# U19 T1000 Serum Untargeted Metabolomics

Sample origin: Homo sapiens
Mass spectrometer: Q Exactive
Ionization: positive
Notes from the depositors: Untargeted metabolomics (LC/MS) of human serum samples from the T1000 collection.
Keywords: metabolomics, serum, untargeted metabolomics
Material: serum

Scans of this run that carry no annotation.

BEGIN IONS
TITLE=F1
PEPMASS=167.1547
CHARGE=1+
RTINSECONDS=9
84.960 100
167.155 19
102.970 13
125.987 5
120.981 5
143.997 4
128.020 3
END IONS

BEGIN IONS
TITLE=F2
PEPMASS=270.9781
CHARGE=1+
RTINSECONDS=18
135.003 100
80.948 30
104.993 23
82.945 9
214.007 7
96.045 7
234.982 6
96.922 5
116.993 5
213.000 4
90.977 4
136.007 4
165.014 4
203.053 3
160.035 2
END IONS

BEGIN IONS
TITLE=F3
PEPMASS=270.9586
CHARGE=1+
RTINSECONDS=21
80.948 100
135.003 82
234.982 25
82.945 18
213.000 16
104.993 5
136.007 3
96.045 2
214.007 2
END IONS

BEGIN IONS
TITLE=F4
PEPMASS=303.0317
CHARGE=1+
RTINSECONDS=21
176.066 100
135.003 94
80.948 18
184.980 13
177.070 12
191.041 10
82.945 10
126.055 6
234.982 6
143.032 5
176.030 5
164.921 5
98.919 4
90.977 4
245.075 4
244.936 4
177.025 3
182.079 3
242.939 3
120.004 3
136.007 3
62.982 2
175.119 2
111.117 2
150.014 2
END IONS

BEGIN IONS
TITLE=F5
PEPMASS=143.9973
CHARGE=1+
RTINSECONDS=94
84.960 100
100.112 22
102.970 14
114.115 11
72.081 4
120.981 4
121.966 4
125.987 3
79.018 3
END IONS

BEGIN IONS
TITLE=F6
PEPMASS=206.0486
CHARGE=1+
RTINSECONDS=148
84.960 100
143.997 37
125.987 29
102.970 10
116.053 7
149.060 5
90.977 5
58.066 5
128.118 4
57.926 4
71.049 4
185.910 4
91.892 4
61.016 4
73.971 4
56.965 3
END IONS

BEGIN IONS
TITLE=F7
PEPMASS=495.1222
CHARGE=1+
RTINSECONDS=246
251.102 100
91.891 10
118.972 10
349.181 8
252.106 8
443.370 8
478.031 7
97.065 7
418.803 7
144.979 7
106.012 7
239.131 6
260.289 6
95.965 6
65.961 6
50.038 6
108.016 5
END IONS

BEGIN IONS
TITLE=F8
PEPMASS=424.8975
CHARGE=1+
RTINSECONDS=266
90.977 100
220.935 67
288.923 22
234.191 6
111.091 5
407.432 5
114.988 5
212.064 5
58.011 4
END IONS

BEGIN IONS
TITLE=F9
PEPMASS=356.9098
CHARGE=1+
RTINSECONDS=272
90.977 100
220.935 52
288.923 13
355.379 3
237.269 3
118.086 3
126.112 3
80.948 3
91.890 2
77.945 2
92.877 2
END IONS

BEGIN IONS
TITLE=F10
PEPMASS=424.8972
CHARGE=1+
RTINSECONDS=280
90.977 100
220.935 68
288.922 33
80.948 5
286.693 5
386.910 5
328.210 5
85.938 5
209.885 5
208.107 5
228.130 5
91.890 4
116.072 4
204.023 4
155.826 4
59.050 4
410.277 4
66.950 4
79.114 4
68.011 4
79.993 3
END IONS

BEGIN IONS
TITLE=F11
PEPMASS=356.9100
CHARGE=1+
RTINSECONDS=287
90.977 100
220.935 77
288.923 20
80.948 7
221.939 5
161.112 3
75.897 3
323.383 3
112.931 3
84.956 3
123.900 3
125.977 3
68.940 3
120.973 2
73.965 2
END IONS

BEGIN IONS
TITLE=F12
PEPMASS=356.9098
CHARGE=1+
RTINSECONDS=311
90.977 100
220.935 54
288.922 21
80.948 3
289.095 3
204.990 3
63.898 3
196.021 3
300.714 3
161.123 3
217.132 2
307.123 2
172.975 2
END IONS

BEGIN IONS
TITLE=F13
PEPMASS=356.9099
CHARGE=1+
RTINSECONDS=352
90.977 100
220.935 65
288.923 34
91.891 9
80.948 7
82.945 6
193.891 6
222.095 5
329.679 5
150.861 4
179.031 4
322.983 4
132.844 4
229.052 4
79.006 4
57.051 3
56.071 3
END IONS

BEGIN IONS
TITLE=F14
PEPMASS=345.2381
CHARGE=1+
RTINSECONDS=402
90.977 100
345.238 59
62.982 36
64.978 9
80.948 9
158.964 6
91.890 6
91.892 6
82.945 5
342.380 5
284.899 5
89.060 5
236.908 4
178.082 4
298.144 4
69.024 3
END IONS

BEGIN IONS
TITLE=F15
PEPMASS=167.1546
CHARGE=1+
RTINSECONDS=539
84.960 100
167.155 16
102.970 14
143.997 6
125.987 5
120.981 4
128.020 2
146.030 2
END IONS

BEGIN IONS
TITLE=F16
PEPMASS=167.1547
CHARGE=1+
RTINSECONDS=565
84.960 100
102.970 14
167.155 12
143.997 7
120.981 5
125.987 5
128.020 2
END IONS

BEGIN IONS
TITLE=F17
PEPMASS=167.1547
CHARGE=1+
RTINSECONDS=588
84.960 100
102.970 15
167.155 10
125.987 5
143.997 5
120.981 5
128.020 3
END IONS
